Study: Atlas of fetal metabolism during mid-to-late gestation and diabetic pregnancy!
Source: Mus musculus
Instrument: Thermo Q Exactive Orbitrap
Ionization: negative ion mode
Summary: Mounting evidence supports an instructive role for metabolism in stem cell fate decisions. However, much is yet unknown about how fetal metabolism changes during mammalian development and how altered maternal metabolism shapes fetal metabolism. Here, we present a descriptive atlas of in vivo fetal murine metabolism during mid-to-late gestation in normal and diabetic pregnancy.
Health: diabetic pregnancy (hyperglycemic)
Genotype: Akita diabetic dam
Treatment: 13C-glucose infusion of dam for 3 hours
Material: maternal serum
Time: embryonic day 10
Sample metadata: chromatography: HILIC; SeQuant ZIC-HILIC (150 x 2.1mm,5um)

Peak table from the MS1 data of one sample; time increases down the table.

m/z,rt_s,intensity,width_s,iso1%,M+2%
182.899,20,6.4e4,17,-,-
167.052,33,2.5e4,58,-,-
454.004,33,8.8e3,54,-,-
182.930,37,4.4e4,47,-,-
184.953,43,2.5e4,44,-,-
166.045,47,2.1e4,58,-,-
166.067,47,8.8e3,24,-,-
395.088,57,8.8e3,65,-,-
232.923,64,2.1e4,68,-,-
94.991,64,1.3e4,31,-,-
184.930,74,2.7e4,44,-,-
166.028,74,2.3e4,44,-,-
166.064,74,1.3e4,14,-,-
182.937,84,1.1e5,12,-,-
183.029,84,9.6e4,13,-,-
311.141,87,1.9e5,26,-,-
339.325,90,4.1e5,25,-,-
335.151,90,4.0e5,20,-,-
637.304,90,3.3e5,26,-,-
486.173,90,3.2e5,26,-,-
325.310,90,3.1e5,25,-,-
326.146,90,3.1e5,23,-,-
77.478,90,2.4e5,11,-,-
840.537,90,2.2e5,28,-,-
226.193,90,2.1e5,11,-,-
121.572,90,1.4e5,20,-,-
297.279,92,4.9e5,25,-,-
336.326,92,4.7e5,28,-,-
278.301,92,3.7e5,28,-,-
295.263,92,3.3e5,22,-,-
547.620,92,3.2e5,22,-,-
227.173,92,3.0e5,14,-,-
344.152,92,2.7e5,14,-,-
265.216,92,2.5e5,28,-,-
212.177,92,2.1e5,22,-,-
70.312,92,2.0e5,19,-,-
278.371,95,4.4e5,19,-,-
483.439,95,4.3e5,17,-,-
295.226,95,4.0e5,25,-,-
299.258,95,3.8e5,19,-,-
281.120,95,3.7e5,22,-,-
486.396,95,3.5e5,16,-,-
70.816,95,2.7e5,22,-,-
355.262,95,1.5e5,20,-,-
239.200,98,4.9e5,17,-,-
412.187,98,4.4e5,20,-,-
281.139,98,4.2e5,19,-,-
265.156,98,4.2e5,17,-,-
281.194,98,4.1e5,19,-,-
248.079,98,4.1e5,20,-,-
403.187,98,3.8e5,11,-,-
267.195,98,3.4e5,14,-,-
315.216,98,3.4e5,14,-,-
270.206,98,3.2e5,19,-,-
485.138,98,3.0e5,22,-,-
485.175,98,2.9e5,25,-,-
485.432,98,2.8e5,19,-,-
249.149,98,2.5e5,19,-,-
85.028,98,2.5e5,39,-,-
235.169,98,2.4e5,36,-,-
547.415,98,2.3e5,16,-,-
211.169,98,2.0e5,14,-,-
293.177,98,1.9e5,14,-,-
70.317,98,1.6e5,20,-,-
279.111,101,4.7e5,19,-,-
301.201,101,4.0e5,14,-,-
280.288,101,4.0e5,20,-,-
243.195,101,4.0e5,11,-,-
209.117,101,3.7e5,11,-,-
279.287,101,3.6e5,17,-,-
215.164,101,3.5e5,14,-,-
341.269,101,2.5e5,17,-,-
239.128,101,2.4e5,34,-,-
233.153,101,2.3e5,25,-,-
421.153,101,2.3e5,20,-,-
119.048,101,2.1e5,22,-,-
252.232,101,2.0e5,20,-,-
500.276,103,4.8e5,22,-,-
306.206,103,4.5e5,17,-,-
156.114,103,4.4e5,11,-,-
619.286,103,4.1e5,19,-,-
309.298,103,3.7e5,28,-,-
341.279,103,3.4e5,19,-,-
324.217,103,3.2e5,17,-,-
412.175,103,2.9e5,14,-,-
91.243,103,2.6e5,31,-,-
149.023,103,2.6e5,20,-,-
287.185,103,2.4e5,14,-,-
290.212,103,2.4e5,19,-,-
210.149,103,2.3e5,22,-,-
460.159,103,1.5e5,14,-,-
476.276,106,3.5e5,22,-,-
167.106,106,3.4e5,17,-,-
578.307,106,3.0e5,17,-,-
349.237,106,2.8e5,14,-,-
602.307,106,2.7e5,17,-,-
295.153,106,2.3e5,20,-,-
429.193,106,2.1e5,20,-,-
537.328,106,1.9e5,20,-,-
240.159,106,1.6e5,11,-,-
273.170,106,1.5e5,20,-,-
433.234,109,4.8e5,20,-,-
363.216,109,4.4e5,14,-,-
149.106,109,4.3e5,11,-,-
155.070,109,3.9e5,17,-,-
279.123,109,3.8e5,11,-,-
570.338,109,3.6e5,22,-,-
311.221,109,3.4e5,17,-,-
554.307,109,3.4e5,17,-,-
278.200,109,3.4e5,28,-,-
198.112,109,3.3e5,14,-,-
299.221,109,3.0e5,14,-,-
281.218,109,2.9e5,20,-,-
165.039,109,2.7e5,17,-,-
435.249,109,2.6e5,17,-,-
184.133,109,2.5e5,17,-,-
159.137,109,2.2e5,17,-,-
151.038,109,2.0e5,17,-,-
358.185,109,2.0e5,14,-,-
309.206,109,1.8e5,11,-,-
387.182,109,1.7e5,11,-,-
297.133,109,1.3e5,17,-,-
433.149,112,4.8e5,20,-,-
99.043,112,4.8e5,17,-,-
242.175,112,3.9e5,11,-,-
431.209,112,3.3e5,8,-,-
359.185,112,2.9e5,20,-,-
343.190,112,2.6e5,17,-,-
150.947,112,2.3e5,14,-,-
389.195,112,2.3e5,14,-,-
225.112,112,1.4e5,20,-,-
145.122,115,3.9e5,14,-,-
186.148,115,3.4e5,11,-,-
173.117,115,2.4e5,17,-,-
375.180,115,1.9e5,20,-,-
241.107,115,1.7e5,17,-,-
156.101,115,1.5e5,14,-,-
257.138,115,1.1e5,17,-,-
127.075,117,4.8e5,8,-,-
171.101,117,4.1e5,17,-,-
405.263,117,3.9e5,14,-,-
226.144,117,3.8e5,22,-,-
365.232,117,3.6e5,8,-,-
183.101,117,3.4e5,22,-,-
281.174,117,3.4e5,14,-,-
179.070,117,3.1e5,17,-,-
311.076,117,3.1e5,11,-,-
145.085,117,2.4e5,8,-,-
331.190,117,2.3e5,11,-,-
293.175,117,2.2e5,8,-,-
199.133,117,2.1e5,20,-,-
153.018,117,2.0e5,11,-,-
211.096,117,2.0e5,20,-,-
201.112,117,1.6e5,48,-,-
107.048,117,1.4e5,26,-,-
187.096,117,1.4e5,17,-,-
169.085,117,1.4e5,23,-,-
154.086,117,1.3e5,14,-,-
213.076,117,1.3e5,14,-,-
238.126,117,1.2e5,17,-,-
197.080,117,9.6e4,11,-,-
321.205,117,8.7e4,14,-,-
157.085,120,4.4e5,14,-,-
267.159,120,4.4e5,11,-,-
242.139,120,3.7e5,17,-,-
182.044,120,3.3e5,8,-,-
113.059,120,3.2e5,25,-,-
170.081,120,3.1e5,8,-,-
158.117,120,3.1e5,8,-,-
258.170,120,3.1e5,8,-,-
202.107,120,2.9e5,17,-,-
185.080,120,2.4e5,20,-,-
309.169,120,2.3e5,20,-,-
163.038,120,2.3e5,8,-,-
213.112,120,2.1e5,23,-,-
214.143,120,1.6e5,14,-,-
140.070,123,8.3e4,30,-,-
113.023,126,1.5e5,55,-,-
215.055,126,5.0e4,18,-,-
171.011,129,2.3e5,21,-,-
93.033,129,1.5e5,24,-,-
156.065,129,1.4e5,49,-,-
249.087,129,1.2e5,46,-,-
172.965,129,1.1e5,15,-,-
79.955,129,8.7e4,35,-,-
233.153,129,6.8e4,291,-,-
172.984,129,5.7e4,21,-,-
203.001,129,5.6e4,12,-,-
137.023,129,5.5e4,28,-,-
165.054,132,2.7e5,33,-,-
206.021,132,1.0e5,22,-,-
182.897,132,9.6e4,63,-,-
353.009,132,9.1e4,12,-,-
173.989,132,8.3e4,15,-,-
135.002,132,6.2e4,18,-,-
167.000,132,4.0e4,15,-,-
91.020,135,3.2e5,28,-,-
665.298,135,2.7e5,18,35,-
103.075,135,2.4e5,25,-,-
173.049,135,6.5e4,18,-,-
